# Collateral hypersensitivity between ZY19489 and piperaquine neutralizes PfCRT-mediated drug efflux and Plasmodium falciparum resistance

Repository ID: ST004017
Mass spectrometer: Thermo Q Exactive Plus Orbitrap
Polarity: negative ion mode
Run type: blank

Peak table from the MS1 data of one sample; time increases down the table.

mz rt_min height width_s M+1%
290.213 21.18 9.4e4 5 -
510.417 21.18 9.3e4 6 -
492.382 21.18 8.7e4 24 -
389.259 21.18 6.6e4 9 -
471.324 21.18 6.3e4 35 -
837.550 21.19 1.3e5 85 -
416.293 21.19 9.2e4 5 -
431.342 21.20 4.7e5 14 24
258.208 21.20 2.1e5 5 -
410.256 21.20 1.8e5 6 20
394.334 21.20 1.1e5 11 -
426.343 21.20 8.0e4 9 -
444.345 21.20 7.0e4 12 -
373.287 21.20 5.8e4 2 -
269.213 21.21 2.8e5 5 17
262.182 21.21 1.9e5 7 -
376.263 21.21 1.7e5 5 -
430.282 21.21 1.3e5 7 -
474.264 21.21 1.0e5 14 -
440.314 21.21 6.5e4 5 -
406.238 21.21 6.2e4 4 -
483.381 21.22 3.5e5 6 27
517.366 21.22 2.2e5 6 30
295.228 21.22 8.7e4 11 -
769.504 21.22 8.5e4 56 -
483.418 21.22 7.0e4 13 -
485.280 21.22 5.8e4 4 -
429.371 21.23 2.1e5 8 25
447.337 21.23 1.7e5 9 -
374.235 21.23 1.5e5 6 36
418.370 21.23 1.5e5 8 32
463.331 21.23 6.1e4 8 -
512.444 21.24 3.1e5 9 32
323.190 21.24 1.7e5 5 -
502.351 21.24 7.2e4 4 -
499.376 21.25 4.2e5 6 29
440.258 21.25 2.0e5 6 26
475.332 21.25 1.4e5 5 -
579.475 21.25 9.2e4 25 -
391.334 21.25 7.3e4 7 -
